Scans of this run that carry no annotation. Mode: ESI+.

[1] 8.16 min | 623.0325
<mz>623.0320 558.0185 541.0103 540.0068 477.9904 475.9943 455.9871 415.9704 413.9771 393.9701 351.9599 331.9513 291.9409 289.9440</mz>
<intensity>0.955 0.317 0.102 1.000 0.475 0.252 0.191 0.155 0.143 0.279 0.108 0.099 0.076 0.073</intensity>

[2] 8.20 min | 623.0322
<mz>623.0330 558.0155 541.0038 540.0053 477.9891 475.9940 457.9809 455.9886 415.9702 413.9769 393.9708 351.9619 331.9530 289.9456</mz>
<intensity>0.804 0.284 0.100 1.000 0.414 0.211 0.073 0.215 0.107 0.152 0.187 0.068 0.107 0.051</intensity>

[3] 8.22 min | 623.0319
<mz>623.0328 558.0175 541.0090 540.0065 477.9895 475.9946 457.9848 455.9872 415.9728 413.9767 393.9705 351.9593 331.9522 289.9443</mz>
<intensity>0.906 0.313 0.116 1.000 0.389 0.208 0.073 0.239 0.155 0.133 0.300 0.103 0.086 0.097</intensity>

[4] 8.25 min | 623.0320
<mz>623.0336 558.0157 541.0087 540.0065 477.9888 475.9935 455.9890 415.9724 413.9786 393.9704 351.9610 331.9545 280.1538 234.1496</mz>
<intensity>0.969 0.339 0.114 1.000 0.385 0.196 0.185 0.128 0.146 0.210 0.076 0.119 0.104 0.121</intensity>

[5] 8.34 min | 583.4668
<mz>568.4680 254.1391 252.1232 236.1261 234.1117 233.1561 211.1348 208.1271 202.1009 190.1225 175.1476 175.1114 163.1144 109.0987</mz>
<intensity>0.298 1.000 0.387 0.341 0.172 0.123 0.253 0.179 0.140 0.333 0.120 0.175 0.336 0.200</intensity>

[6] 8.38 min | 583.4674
<mz>458.3705 457.3731 426.3472 282.2785 254.1385 238.1066 237.1304 236.1270 218.1159 210.1099 191.1782 163.1446 145.1005 141.0924</mz>
<intensity>0.226 0.163 0.186 0.109 0.231 1.000 0.214 0.811 0.108 0.144 0.091 0.108 0.118 0.104</intensity>

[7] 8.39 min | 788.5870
<mz>308.2575 300.2902 292.2619 291.2507 290.2459 275.2339 274.2520 274.2278 257.2241 228.1235 185.0763 184.0727 156.1013 138.0913</mz>
<intensity>0.152 0.321 0.117 0.114 0.231 0.126 0.115 0.112 0.136 0.201 0.088 1.000 0.122 0.241</intensity>

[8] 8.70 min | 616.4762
<mz>616.4822 411.3602 345.2157 309.2034 281.1735 265.1769 213.0738 211.0602 195.0640 193.1166 193.0506 178.0913 177.0867 149.0632</mz>
<intensity>0.160 0.169 0.112 0.255 0.134 0.176 0.485 0.224 0.144 0.323 0.291 0.173 1.000 0.093</intensity>

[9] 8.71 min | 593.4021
<mz>593.4005 591.3888 534.3735 533.3784 480.2603 479.2567 421.2607 419.2415 214.0816 213.0743 211.0589 193.0531 177.0569 149.0573</mz>
<intensity>1.000 0.876 0.206 0.564 0.185 0.377 0.132 0.240 0.203 0.927 0.503 0.199 0.298 0.225</intensity>

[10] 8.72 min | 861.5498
<mz>731.4167 675.3517 619.2902 581.2397 563.2286 528.3048 527.2998 472.2413 471.2369 416.1780 415.1742 219.1745 163.1108 149.0606</mz>
<intensity>0.092 0.134 0.144 0.144 0.184 0.264 0.807 0.224 0.833 0.249 1.000 0.075 0.084 0.071</intensity>

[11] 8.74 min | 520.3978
<mz>520.4007 408.2711 296.1481 278.1384 251.1472 250.1433 232.1319 209.1157 208.1320 192.1090 191.1064 190.1226 163.1113 149.0971</mz>
<intensity>0.182 0.085 0.170 0.190 0.130 1.000 0.124 0.084 0.043 0.036 0.244 0.091 0.049 0.077</intensity>

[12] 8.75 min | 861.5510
<mz>861.5496 619.2854 593.2824 563.2336 528.3048 527.2989 472.2420 471.2390 416.1804 415.1775 205.1264 165.0918 163.1141 147.1146</mz>
<intensity>0.638 0.177 0.242 0.172 0.296 0.739 0.167 0.710 0.231 1.000 0.210 0.160 0.181 0.160</intensity>

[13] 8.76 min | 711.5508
<mz>711.5496 610.4611 382.2207 364.2134 326.1659 309.1554 308.1497 291.1440 290.1402 280.1565 262.1443 251.0926 244.1324 234.1465</mz>
<intensity>0.079 0.082 0.143 0.086 0.093 0.241 1.000 0.069 0.149 0.119 0.186 0.152 0.177 0.062</intensity>

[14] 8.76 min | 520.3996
<mz>520.4035 408.2725 296.1471 278.1351 251.1492 250.1427 232.1314 210.1206 209.1179 191.1061 190.1185 189.1624 173.0952 149.0946</mz>
<intensity>0.170 0.235 0.178 0.210 0.149 1.000 0.117 0.065 0.138 0.232 0.184 0.075 0.087 0.229</intensity>

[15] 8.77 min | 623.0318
<mz>623.0322 558.0192 541.0081 540.0078 477.9904 475.9953 455.9891 415.9744 413.9754 393.9729 353.9523 331.9548 289.9415 287.9478</mz>
<intensity>0.939 0.375 0.116 1.000 0.430 0.204 0.218 0.138 0.180 0.250 0.064 0.112 0.090 0.066</intensity>

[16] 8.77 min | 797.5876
<mz>797.5798 593.2701 592.2700 411.3602 408.2336 394.1791 352.1769 350.1578 334.1633 332.1483 316.1573 308.1509 270.1470 260.1615</mz>
<intensity>0.262 0.337 0.293 0.216 0.238 0.225 0.941 0.280 1.000 0.207 0.382 0.341 0.238 0.207</intensity>

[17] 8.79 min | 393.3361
<mz>281.2131 267.1945 253.1785 239.1632 225.1458 211.1338 197.1173 183.1013 169.0852 155.0721 141.0570 127.0389 115.0399 109.0293</mz>
<intensity>0.041 0.070 0.107 0.039 0.105 0.073 0.118 0.183 0.111 0.077 0.035 1.000 0.068 0.236</intensity>

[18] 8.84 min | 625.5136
<mz>623.0326 622.0289 558.0154 541.0117 540.0059 477.9857 475.9906 455.9810 393.9709 282.1342 265.1261 264.1229 262.1084 192.1378</mz>
<intensity>0.320 1.000 0.073 0.052 0.120 0.044 0.047 0.030 0.050 0.046 0.032 0.153 0.059 0.043</intensity>

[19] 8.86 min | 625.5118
<mz>623.0294 622.0266 558.0125 541.0111 540.0037 477.9909 475.9955 271.2044 264.1225 235.1688 217.1588 192.1378 189.1636 175.1477</mz>
<intensity>0.344 1.000 0.043 0.046 0.133 0.056 0.038 0.039 0.122 0.048 0.059 0.036 0.123 0.043</intensity>

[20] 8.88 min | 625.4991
<mz>623.0320 622.0289 558.0131 541.0108 540.0070 477.9901 475.9942 455.9885 393.9714 331.9529 264.1240 262.1066 235.1676 189.1654</mz>
<intensity>0.348 1.000 0.062 0.049 0.174 0.072 0.041 0.045 0.052 0.040 0.036 0.044 0.041 0.059</intensity>

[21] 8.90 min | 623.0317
<mz>623.0324 558.0185 541.0085 540.0082 477.9894 475.9980 455.9876 429.3704 415.9753 413.9776 393.9725 351.9599 331.9554 165.0928</mz>
<intensity>0.899 0.263 0.106 1.000 0.335 0.247 0.190 0.105 0.142 0.147 0.170 0.083 0.131 0.099</intensity>

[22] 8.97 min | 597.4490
<mz>597.4479 579.4403 554.4347 488.3774 487.3728 470.3668 469.3635 444.3539 443.3491 412.3648 411.3610 270.1211 203.0708 190.0609</mz>
<intensity>1.000 0.013 0.021 0.023 0.068 0.011 0.027 0.025 0.051 0.074 0.226 0.011 0.023 0.011</intensity>

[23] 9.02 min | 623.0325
<mz>623.0314 558.0159 541.0095 540.0052 477.9878 475.9945 457.9837 455.9865 415.9694 413.9766 393.9680 351.9593 331.9537 289.9412</mz>
<intensity>1.000 0.365 0.129 0.942 0.379 0.243 0.068 0.240 0.118 0.167 0.289 0.104 0.132 0.086</intensity>

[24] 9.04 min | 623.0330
<mz>623.0316 558.0150 541.0044 540.0078 477.9892 475.9942 457.9829 455.9879 415.9709 413.9778 393.9713 351.9594 331.9536 289.9430</mz>
<intensity>0.977 0.369 0.147 1.000 0.379 0.284 0.114 0.222 0.209 0.193 0.304 0.088 0.150 0.070</intensity>

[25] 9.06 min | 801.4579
<mz>801.4600 595.2858 594.2804 593.2742 592.2672 535.2656 534.2570 533.2556 492.1784 472.1453 459.2108 277.1781</mz>
<intensity>0.480 0.076 0.419 1.000 0.466 0.033 0.196 0.497 0.048 0.025 0.024 0.024</intensity>

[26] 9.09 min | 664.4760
<mz>664.4768 662.5022 553.3582 552.3552 492.3358 440.2321 380.2095 336.2115 334.1975 316.1922 290.2131 278.1400 260.1331 225.1078</mz>
<intensity>1.000 0.169 0.207 0.583 0.148 0.129 0.210 0.091 0.106 0.082 0.089 0.272 0.139 0.084</intensity>

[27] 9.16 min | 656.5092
<mz>412.3645 411.3604 295.1157 241.0699 239.0537 223.0565 221.0423 195.0612 189.1605 177.0555 175.1435 165.0876 149.0604 135.1166</mz>
<intensity>0.184 0.256 0.176 0.917 1.000 0.239 0.494 0.291 0.134 0.149 0.142 0.143 0.303 0.155</intensity>

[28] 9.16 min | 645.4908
<mz>643.4885 469.3498 412.3667 411.3639 406.2273 378.2258 337.2352 309.2042 304.1541 286.1456 265.1775 193.1179 190.1207 177.0883</mz>
<intensity>0.402 0.139 0.260 1.000 0.179 0.549 0.248 0.234 0.254 0.458 0.194 0.329 0.271 0.966</intensity>

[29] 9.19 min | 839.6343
<mz>450.2816 436.2409 400.2122 381.1714 380.1711 363.1618 362.1601 360.1468 344.1516 320.1486 316.1471 298.1452 281.1010 277.1761</mz>
<intensity>0.121 0.312 0.157 0.167 0.652 0.189 1.000 0.253 0.217 0.195 0.145 0.148 0.128 0.128</intensity>

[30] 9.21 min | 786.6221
<mz>706.5508 705.5519 429.3748 427.3529 277.1783 275.1563 249.1833 229.1250 217.1184 205.1188 184.0729 165.0913 147.1180 137.0586</mz>
<intensity>0.129 0.135 0.080 0.078 0.172 0.071 0.079 0.080 0.109 0.125 0.213 1.000 0.083 0.088</intensity>

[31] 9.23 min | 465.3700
<mz>465.3704 367.1375 299.0647 270.2285 229.1918 186.1487 177.0860 175.1449 174.0641 165.0875 135.1162 125.0539 109.1017 109.0694</mz>
<intensity>1.000 0.045 0.060 0.061 0.049 0.043 0.048 0.044 0.049 0.047 0.136 0.049 0.074 0.059</intensity>

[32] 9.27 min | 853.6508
<mz>853.6597 519.3381 353.1781 352.1743 350.1566 335.1657 334.1637 333.1441 332.1503 316.1523 306.1637 295.1212 288.1646 260.1633</mz>
<intensity>0.138 0.121 0.110 0.462 0.128 0.125 1.000 0.057 0.190 0.063 0.157 0.056 0.123 0.057</intensity>

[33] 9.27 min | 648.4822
<mz>646.5101 535.3237 490.3572 434.2938 378.2227 350.1613 322.1660 304.1524 287.1457 286.1440 245.1138 229.0689 211.0598 190.1194</mz>
<intensity>0.238 0.317 0.263 0.337 0.423 0.347 0.617 0.790 0.337 1.000 0.338 0.715 0.420 0.438</intensity>

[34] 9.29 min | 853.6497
<mz>853.6514 519.3397 353.1773 352.1756 350.1622 335.1680 334.1641 332.1486 316.1512 306.1711 295.1160 288.1627 270.1500 242.1536</mz>
<intensity>0.167 0.092 0.204 1.000 0.189 0.116 0.764 0.097 0.155 0.218 0.083 0.137 0.058 0.072</intensity>

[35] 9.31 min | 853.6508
<mz>853.6512 464.3055 389.2070 353.1794 352.1753 336.1636 335.1688 334.1652 332.1503 316.1557 306.1708 289.1615 288.1595 260.1625</mz>
<intensity>0.207 0.129 0.058 0.173 1.000 0.064 0.142 0.811 0.090 0.137 0.295 0.090 0.169 0.086</intensity>

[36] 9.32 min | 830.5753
<mz>830.5708 828.5655 771.5590 770.5536 718.4539 658.4261 354.1771 353.1732 352.1743 335.1692 334.1634 306.1704 288.1546 260.1646</mz>
<intensity>1.000 0.056 0.080 0.184 0.035 0.057 0.046 0.036 0.106 0.059 0.164 0.064 0.075 0.056</intensity>

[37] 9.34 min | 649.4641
<mz>649.4643 647.4476 590.4404 589.4428 538.3353 537.3375 535.3254 477.3173 423.1973 365.1913 294.1306 214.0800 213.0753 167.0692</mz>
<intensity>1.000 0.266 0.058 0.122 0.039 0.165 0.108 0.086 0.059 0.049 0.045 0.083 0.486 0.038</intensity>

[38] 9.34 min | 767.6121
<mz>666.5244 554.4003 480.3320 424.2673 382.2195 350.1951 309.1507 308.1483 306.1313 290.1387 277.1775 275.1627 244.1306 210.0734</mz>
<intensity>0.263 0.136 0.129 0.212 0.217 0.086 0.206 1.000 0.150 0.107 0.352 0.081 0.132 0.156</intensity>

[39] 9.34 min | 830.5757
<mz>830.5746 828.5596 771.5522 770.5517 658.4315 593.2783 533.2474 352.1743 335.1659 334.1633 316.1552 289.1624 288.1588 270.1509</mz>
<intensity>1.000 0.045 0.058 0.257 0.063 0.122 0.068 0.156 0.054 0.216 0.047 0.048 0.059 0.047</intensity>

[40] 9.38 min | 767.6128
<mz>767.6015 326.1567 309.1508 308.1491 306.1328 291.1439 290.1362 288.1223 280.1533 272.1288 262.1441 244.1342 234.1498 216.1370</mz>
<intensity>0.064 0.141 0.155 1.000 0.101 0.060 0.143 0.035 0.091 0.053 0.084 0.142 0.038 0.043</intensity>

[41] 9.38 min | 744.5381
<mz>744.5368 742.5220 686.5259 685.5208 684.5168 632.4084 572.3903 460.2677 309.1549 308.1503 306.1334 290.1374 288.1250 262.1454</mz>
<intensity>1.000 0.088 0.036 0.096 0.219 0.085 0.147 0.050 0.073 0.249 0.042 0.061 0.048 0.043</intensity>

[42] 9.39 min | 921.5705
<mz>921.5706 919.5547 903.5627 902.5514 901.5505 644.2763 643.2718 642.2645 626.2656 625.2626 593.2700 592.2643 591.2615 551.2620</mz>
<intensity>0.249 0.214 0.157 0.117 0.206 0.201 0.531 0.171 0.386 1.000 0.117 0.098 0.184 0.150</intensity>

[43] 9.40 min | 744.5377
<mz>744.5360 742.5211 685.5255 684.5139 632.4147 572.3884 309.1538 308.1490 290.1414 280.1523 266.1390 262.1452 252.0958 251.0931</mz>
<intensity>1.000 0.123 0.080 0.116 0.116 0.109 0.056 0.207 0.069 0.072 0.043 0.049 0.043 0.197</intensity>

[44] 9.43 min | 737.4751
<mz>737.4734 576.4300 575.4263 411.3547 345.1808 326.1624 308.1499 290.1426 288.1245 280.1523 262.1437 244.1335 234.1493 165.0930</mz>
<intensity>1.000 0.067 0.172 0.110 0.089 0.143 0.865 0.124 0.072 0.116 0.213 0.146 0.099 0.109</intensity>

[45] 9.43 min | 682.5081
<mz>458.3351 457.3359 439.3190 411.3624 300.2922 282.2760 282.1338 264.2653 264.1249 262.1082 235.0972 225.0758 207.0685 193.0502</mz>
<intensity>0.400 1.000 0.198 0.640 0.212 0.386 0.323 0.277 0.409 0.202 0.485 0.232 0.338 0.285</intensity>

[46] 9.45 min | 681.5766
<mz>283.1375 282.2780 282.1358 280.1177 265.1225 264.1240 263.1089 262.1066 236.1282 220.0937 193.0508 192.1400 163.1467 163.1083</mz>
<intensity>0.073 0.088 0.459 0.463 0.130 1.000 0.108 0.464 0.084 0.102 0.088 0.100 0.091 0.097</intensity>

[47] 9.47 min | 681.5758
<mz>283.1394 282.2850 282.1331 280.1187 265.1270 264.1232 263.1151 262.1065 236.1306 225.0766 220.0965 216.1004 192.1387 190.1224</mz>
<intensity>0.086 0.112 0.436 0.152 0.131 1.000 0.082 0.483 0.112 0.077 0.168 0.122 0.266 0.139</intensity>

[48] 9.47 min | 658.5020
<mz>658.4997 656.4854 547.3824 546.3777 545.3594 544.3595 434.2553 432.2362 416.2438 414.2295 388.2607 322.1255 227.0952 225.0748</mz>
<intensity>1.000 0.289 0.089 0.263 0.043 0.168 0.073 0.087 0.024 0.022 0.028 0.028 0.039 0.027</intensity>

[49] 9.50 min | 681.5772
<mz>437.3414 283.1343 282.1342 280.1206 265.1265 264.1238 262.1081 254.1368 236.1277 225.0738 218.1163 193.1425 192.1380 190.1223</mz>
<intensity>0.049 0.085 0.280 0.050 0.071 1.000 0.036 0.046 0.099 0.057 0.077 0.037 0.232 0.140</intensity>

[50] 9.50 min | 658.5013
<mz>658.5032 656.4826 548.3882 547.3795 546.3771 484.3941 435.2552 434.2498 416.2414 322.1254 266.1312 239.0894 227.0882 225.0783</mz>
<intensity>1.000 0.018 0.018 0.081 0.265 0.016 0.040 0.078 0.019 0.020 0.022 0.018 0.039 0.025</intensity>

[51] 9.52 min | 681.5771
<mz>446.3776 445.3794 440.3640 423.3575 282.1331 265.1282 264.1231 262.1046 218.1162 203.1766 192.1393 190.1233 189.1631 119.0885</mz>
<intensity>0.100 0.097 0.113 0.118 0.462 0.219 1.000 0.298 0.149 0.094 0.233 0.262 0.262 0.094</intensity>

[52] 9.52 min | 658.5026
<mz>658.4979 656.4886 547.3844 546.3746 544.3595 434.2483 432.2250 413.2637 265.1248 227.0942 209.0801 179.0667 167.0685 149.1371</mz>
<intensity>1.000 0.164 0.081 0.436 0.121 0.112 0.077 0.081 0.069 0.134 0.074 0.069 0.071 0.066</intensity>

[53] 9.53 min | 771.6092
<mz>667.5364 666.5297 554.4090 442.2771 424.2698 396.2758 382.2274 340.2102 312.2128 276.2659 228.0878 210.0773 200.0915 182.0804</mz>
<intensity>0.414 1.000 0.305 0.231 0.248 0.228 0.181 0.241 0.158 0.283 0.778 0.159 0.208 0.521</intensity>

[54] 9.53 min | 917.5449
<mz>901.5556 899.5292 639.2792 607.2581 594.2764 593.2764 592.2714 591.2601 552.2704 551.2740 548.2779 533.2601 520.2446 519.2357</mz>
<intensity>0.366 0.358 0.328 0.388 0.533 1.000 0.582 0.521 0.595 0.347 0.344 0.315 0.586 0.453</intensity>

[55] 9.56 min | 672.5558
<mz>609.4834 429.3721 427.3562 385.2351 217.1213 205.1219 203.1064 182.1261 181.1215 177.0885 166.0938 165.0904 163.1117 111.0441</mz>
<intensity>0.030 0.066 0.066 0.030 0.107 0.036 0.071 0.039 0.373 0.063 0.106 1.000 0.036 0.036</intensity>

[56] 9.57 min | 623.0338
<mz>623.0356 558.0146 541.0067 540.0055 478.9883 477.9858 475.9905 455.9886 415.9690 413.9750 393.9683 351.9603 289.9466 248.9766</mz>
<intensity>0.776 0.249 0.098 1.000 0.098 0.327 0.142 0.252 0.111 0.140 0.266 0.105 0.088 0.088</intensity>

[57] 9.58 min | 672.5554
<mz>429.3730 427.3586 338.2357 337.2348 265.1767 217.1217 203.1060 193.1199 182.1251 181.1223 177.0880 166.0949 165.0907 163.1111</mz>
<intensity>0.059 0.068 0.041 0.183 0.092 0.107 0.061 0.156 0.040 0.383 0.592 0.073 1.000 0.052</intensity>

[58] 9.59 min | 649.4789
<mz>649.4816 647.5126 607.3840 551.3314 495.2611 468.3558 439.2039 423.3578 405.3517 217.1587 205.1942 204.1114 173.1342 149.1320</mz>
<intensity>1.000 0.079 0.082 0.224 0.358 0.215 0.135 0.150 0.194 0.104 0.089 0.152 0.072 0.094</intensity>

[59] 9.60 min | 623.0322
<mz>623.0354 558.0222 541.0158 540.0126 477.9955 475.9923 457.9932 455.9899 415.9749 413.9849 393.9740 351.9652 331.9566 248.9749</mz>
<intensity>0.867 0.266 0.103 1.000 0.359 0.226 0.068 0.222 0.122 0.094 0.228 0.157 0.131 0.074</intensity>

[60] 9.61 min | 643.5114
<mz>498.3928 497.3818 353.2651 338.2381 337.2337 265.1791 249.1437 209.1488 194.1210 193.1200 191.1037 178.0896 177.0881</mz>
<intensity>0.034 0.113 0.027 0.061 0.322 0.042 0.023 0.023 0.045 0.439 0.021 0.070 1.000</intensity>

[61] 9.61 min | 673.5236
<mz>671.5284 497.3774 439.3568 425.3230 338.2336 337.2322 266.1754 265.1782 205.1236 194.1239 193.1191 178.0910 177.0894 165.0921</mz>
<intensity>0.039 0.089 0.036 0.092 0.060 0.415 0.037 0.342 0.034 0.085 0.472 0.074 1.000 0.153</intensity>

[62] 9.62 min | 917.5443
<mz>917.5535 915.5378 901.5612 747.3613 746.3607 745.3596 623.2610 606.2812 594.2871 593.2769 592.2641 591.2551 521.2550 520.2445</mz>
<intensity>0.704 0.200 0.235 0.203 0.493 1.000 0.232 0.203 0.264 0.578 0.203 0.221 0.243 0.364</intensity>

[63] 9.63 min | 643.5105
<mz>643.5120 498.3791 497.3814 443.3545 353.2654 338.2387 337.2350 249.1428 194.1258 193.1197 179.1042 178.0896 177.0881 133.1011</mz>
<intensity>0.044 0.050 0.159 0.029 0.030 0.103 0.350 0.030 0.084 0.558 0.045 0.140 1.000 0.029</intensity>

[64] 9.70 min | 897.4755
<mz>676.3422 675.3527 620.2872 619.2933 564.2271 563.2253 539.2466 416.1710 415.1758 380.1621 219.0986 205.1187 163.1125 107.0485</mz>
<intensity>0.176 0.462 0.245 0.409 0.287 1.000 0.178 0.100 0.202 0.135 0.110 0.196 0.103 0.428</intensity>

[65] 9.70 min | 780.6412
<mz>735.5944 652.5383 651.5261 605.4509 522.3913 521.3912 409.2691 393.2674 392.2625 391.2596 363.2780 279.1321 251.1429 233.1293</mz>
<intensity>0.300 0.088 0.118 0.065 0.083 0.309 0.156 0.083 0.136 1.000 0.063 0.135 0.077 0.056</intensity>

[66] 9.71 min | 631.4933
<mz>631.4879 588.4564 587.4447 586.4333 532.3813 531.3802 530.3778 476.3190 475.3167 474.3127 419.2574 418.2490 362.1865 239.1622</mz>
<intensity>0.041 0.048 0.217 0.365 0.057 0.274 0.666 0.041 0.275 1.000 0.070 0.303 0.074 0.034</intensity>

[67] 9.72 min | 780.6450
<mz>736.5840 735.5923 719.5270 651.5329 623.4679 522.3990 521.3954 409.2681 392.2610 391.2593 363.2638 297.1448 279.1329 251.1360</mz>
<intensity>0.107 0.156 0.139 0.095 0.096 0.098 0.388 0.185 0.287 1.000 0.088 0.109 0.177 0.133</intensity>

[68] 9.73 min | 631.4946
<mz>629.5067 629.4213 587.4432 586.4523 531.3812 530.3759 475.3197 474.3127 460.3232 459.3248 419.2560 418.2478 219.0588 177.1688</mz>
<intensity>0.097 0.104 0.115 0.279 0.221 0.649 0.115 1.000 0.208 0.560 0.126 0.117 0.093 0.095</intensity>

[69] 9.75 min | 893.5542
<mz>893.5558 616.2627 615.2604 614.2510 583.2280 541.2457 540.2430 539.2411 436.2321 380.1700 362.1615</mz>
<intensity>0.128 0.071 0.160 0.046 0.040 0.076 0.385 1.000 0.025 0.059 0.035</intensity>

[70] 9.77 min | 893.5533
<mz>893.5597 616.2639 615.2593 614.2502 583.2349 541.2436 540.2438 539.2415 436.2341 380.1708 362.1591 360.1444</mz>
<intensity>0.152 0.055 0.213 0.030 0.038 0.045 0.413 1.000 0.024 0.088 0.077 0.028</intensity>

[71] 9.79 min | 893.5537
<mz>893.5549 616.2589 615.2572 614.2491 583.2328 541.2448 540.2452 539.2403 538.2339 380.1713 362.1619</mz>
<intensity>0.131 0.062 0.161 0.032 0.023 0.070 0.341 1.000 0.023 0.047 0.065</intensity>

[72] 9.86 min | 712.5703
<mz>453.3257 314.1361 313.1279 295.1185 257.0624 240.0556 239.0542 222.0438 221.0416 205.1578 195.0662 177.0538 175.1480 149.0598</mz>
<intensity>0.053 0.058 0.061 0.215 0.059 0.169 1.000 0.058 0.119 0.052 0.054 0.062 0.049 0.173</intensity>

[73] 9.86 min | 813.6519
<mz>610.4671 554.4030 481.3359 480.3322 442.2826 425.2727 424.2691 396.2751 368.2078 350.1951 312.1437 297.0953 294.1337 279.0866</mz>
<intensity>0.187 0.584 0.150 0.472 0.155 0.203 1.000 0.165 0.543 0.311 0.201 0.149 0.230 0.225</intensity>

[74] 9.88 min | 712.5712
<mz>314.1320 295.1178 257.0659 241.0686 240.0615 239.0556 223.0564 222.0480 221.0428 197.0813 195.0648 193.0502 177.0558 149.0588</mz>
<intensity>0.074 0.163 0.150 0.099 0.070 1.000 0.070 0.096 0.260 0.127 0.108 0.077 0.173 0.169</intensity>

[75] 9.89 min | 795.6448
<mz>793.6087 793.5699 423.3556 396.1992 340.1326 322.1284 304.1185 278.1384 276.1220 263.2649 250.1439 179.1141 137.1310 133.0980</mz>
<intensity>0.209 0.098 0.102 0.217 0.244 0.657 0.227 1.000 0.176 0.088 0.135 0.084 0.085 0.092</intensity>

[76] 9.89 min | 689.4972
<mz>689.4965 580.3842 579.3798 577.3740 465.2470 241.0694 223.0574 195.0660 189.1562 169.0470 138.1006 131.0830 123.1150 123.0802</mz>
<intensity>1.000 0.104 0.435 0.246 0.292 0.285 0.135 0.156 0.074 0.074 0.074 0.095 0.073 0.090</intensity>

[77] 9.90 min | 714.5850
<mz>315.1457 297.1295 259.0789 242.0737 241.0703 239.0527 223.0603 222.0478 221.0447 197.0803 195.0664 177.0563 169.0546 151.0737</mz>
<intensity>0.096 0.144 0.132 0.214 1.000 0.559 0.310 0.111 0.508 0.200 0.138 0.102 0.166 0.173</intensity>

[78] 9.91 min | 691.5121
<mz>691.5117 689.4987 581.3968 580.3912 579.3862 578.3678 577.3699 468.2647 467.2596 465.2473 407.3552 235.1401 191.1787 149.1290</mz>
<intensity>1.000 0.192 0.028 0.074 0.255 0.036 0.058 0.028 0.062 0.023 0.026 0.021 0.027 0.027</intensity>

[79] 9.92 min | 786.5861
<mz>786.5838 784.5651 704.4633 675.4585 674.4549 672.4366 562.3227 336.1370 244.1371 243.2086 215.1768 203.1846 199.1457 184.0747</mz>
<intensity>1.000 0.220 0.049 0.095 0.147 0.101 0.051 0.084 0.056 0.048 0.082 0.049 0.061 0.121</intensity>

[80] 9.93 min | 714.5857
<mz>298.1314 297.1336 259.0792 241.0709 239.0535 223.0566 221.0449 197.0783 195.0672 179.0715 179.0325 169.0491 167.0704 151.0753</mz>
<intensity>0.057 0.100 0.131 1.000 0.266 0.118 0.533 0.148 0.090 0.117 0.069 0.301 0.071 0.086</intensity>

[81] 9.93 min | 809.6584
<mz>809.6617 480.3384 392.2050 354.1557 337.1451 336.1432 334.1237 318.1305 316.1145 290.1380 274.1433 247.1495 246.1500 244.1317</mz>
<intensity>0.092 0.102 0.172 0.096 0.137 1.000 0.082 0.252 0.088 0.286 0.083 0.111 0.536 0.316</intensity>

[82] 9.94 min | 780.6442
<mz>735.5800 651.5259 539.4030 522.3983 521.3958 493.4011 410.2755 409.2675 392.2642 391.2589 363.2598 336.1450 279.1320 233.1287</mz>
<intensity>0.220 0.150 0.080 0.326 0.654 0.079 0.090 0.417 0.256 1.000 0.082 0.166 0.150 0.103</intensity>

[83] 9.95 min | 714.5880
<mz>650.5744 405.3548 315.1427 313.1281 297.1340 257.0656 242.0731 241.0700 239.0544 223.0575 221.0436 197.0809 195.0622 169.0477</mz>
<intensity>0.087 0.084 0.157 0.080 0.228 0.109 0.113 1.000 0.382 0.207 0.656 0.135 0.254 0.247</intensity>

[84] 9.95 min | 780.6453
<mz>736.5881 735.5898 652.5331 651.5203 623.4596 522.3981 521.3953 409.2686 392.2663 391.2585 363.2634 336.1396 290.1400 279.1388</mz>
<intensity>0.208 0.301 0.120 0.126 0.105 0.133 0.463 0.373 0.235 1.000 0.109 0.192 0.211 0.154</intensity>

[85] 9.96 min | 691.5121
<mz>691.5155 689.4933 674.5654 673.5482 629.5804 580.3936 579.3824 578.3690 577.3665 467.2623 465.2394 221.0172 181.1213 135.1198</mz>
<intensity>1.000 0.518 0.058 0.052 0.031 0.108 0.203 0.084 0.145 0.050 0.097 0.028 0.028 0.029</intensity>

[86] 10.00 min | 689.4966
<mz>689.4998 674.5752 673.5468 591.3557 579.3909 577.3687 466.2420 465.2452 408.3772 353.1165 241.0648 195.0629 189.1288 112.0472</mz>
<intensity>1.000 0.071 0.367 0.070 0.109 0.331 0.103 0.122 0.078 0.088 0.066 0.085 0.063 0.076</intensity>

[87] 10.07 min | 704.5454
<mz>704.5386 462.2789 435.2944 434.2922 350.1582 323.1716 322.1652 304.1559 287.1446 286.1433 276.1572 263.1292 245.1189 190.1236</mz>
<intensity>0.385 0.372 0.269 0.707 0.310 0.159 0.924 0.854 0.199 1.000 0.164 0.171 0.329 0.309</intensity>

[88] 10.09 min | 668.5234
<mz>624.4693 623.4644 607.4670 606.4606 605.4566 587.4497 579.4728 577.4641 357.1628 339.1580 314.1848 313.1812 311.1617 163.1113</mz>
<intensity>0.113 0.432 0.210 0.405 1.000 0.112 0.089 0.124 0.105 0.161 0.072 0.136 0.071 0.317</intensity>

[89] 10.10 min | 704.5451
<mz>704.5391 462.2840 434.2879 368.1698 350.1596 332.1502 323.1643 322.1660 305.1557 304.1544 287.1467 286.1447 245.1154 190.1234</mz>
<intensity>0.229 0.537 0.575 0.162 0.473 0.122 0.238 1.000 0.146 0.612 0.135 0.792 0.358 0.301</intensity>

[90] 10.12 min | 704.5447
<mz>704.5446 462.2826 435.2942 434.2918 351.1617 350.1594 323.1674 322.1648 305.1571 304.1533 287.1475 286.1431 245.1157 190.1223</mz>
<intensity>0.263 0.426 0.190 0.554 0.187 0.995 0.187 0.865 0.143 0.675 0.220 1.000 0.398 0.383</intensity>

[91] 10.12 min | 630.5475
<mz>461.3449 424.3660 423.3598 406.3562 405.3524 285.2177 217.1953 217.1572 213.1661 203.1803 191.1789 189.1647 177.1611 133.1005</mz>
<intensity>0.187 0.257 0.604 0.319 1.000 0.155 0.145 0.317 0.176 0.160 0.367 0.151 0.169 0.144</intensity>

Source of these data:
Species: Atta texana
Acquired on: maXis
Material: fungus garden
Method: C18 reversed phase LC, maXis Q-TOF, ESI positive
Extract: dichloromethane-methanol (2:1)
Setting: fungus garden layer C
Project: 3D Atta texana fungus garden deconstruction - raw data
